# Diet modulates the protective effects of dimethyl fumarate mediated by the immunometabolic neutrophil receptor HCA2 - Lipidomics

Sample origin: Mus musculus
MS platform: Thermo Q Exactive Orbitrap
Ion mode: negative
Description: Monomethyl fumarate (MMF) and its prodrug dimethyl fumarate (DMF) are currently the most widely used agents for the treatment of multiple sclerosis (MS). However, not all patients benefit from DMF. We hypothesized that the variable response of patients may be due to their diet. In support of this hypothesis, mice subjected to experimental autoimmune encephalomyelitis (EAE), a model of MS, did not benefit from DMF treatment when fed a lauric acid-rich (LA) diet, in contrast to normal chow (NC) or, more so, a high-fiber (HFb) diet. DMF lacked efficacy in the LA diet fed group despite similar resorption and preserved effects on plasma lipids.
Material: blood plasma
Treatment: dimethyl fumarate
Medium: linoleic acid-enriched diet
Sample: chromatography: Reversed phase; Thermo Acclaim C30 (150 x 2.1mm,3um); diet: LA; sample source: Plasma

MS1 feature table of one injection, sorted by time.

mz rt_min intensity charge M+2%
982.637 16.97 5.9e4 - -
1025.605 16.97 5.2e4 - -
1010.534 16.97 4.6e4 - -
888.716 17.00 1.8e5 1 -
1006.679 17.00 1.3e5 1 -
1171.784 17.00 1.1e5 1 -
842.712 17.00 8.4e4 1 -
1092.588 17.00 8.2e4 - -
706.637 17.00 7.3e4 - -
1129.643 17.00 5.8e4 - -
852.613 17.00 4.9e4 - -
868.645 17.00 4.3e4 - -
692.622 17.03 1.0e6 1 -
648.632 17.03 9.9e5 1 13
646.616 17.03 6.1e5 1 -
711.628 17.03 4.5e5 - -
684.610 17.03 4.0e5 - -
709.612 17.03 3.1e5 1 -
682.593 17.03 2.7e5 - -
730.579 17.03 7.8e4 - -
1074.667 17.03 6.3e4 - -
736.649 17.03 6.0e4 - -
869.653 17.03 4.2e4 - -
870.661 17.03 4.0e4 - -
938.691 17.08 4.0e5 1 25
1058.758 17.08 6.4e4 1 -
828.696 17.08 5.1e4 1 -
1147.782 17.11 8.9e4 1 -
976.740 17.11 8.7e4 1 -
780.595 17.14 7.5e4 - -
998.763 17.14 5.5e4 1 -
692.659 17.18 9.8e4 1 -
1002.756 17.18 7.8e4 1 -
622.617 17.21 6.4e5 1 10
685.614 17.21 4.0e5 1 -
658.595 17.21 3.2e5 1 32
810.642 17.21 2.3e5 1 -
834.645 17.21 9.0e4 1 -
878.631 17.21 5.0e4 1 -
767.541 17.21 3.7e4 - -
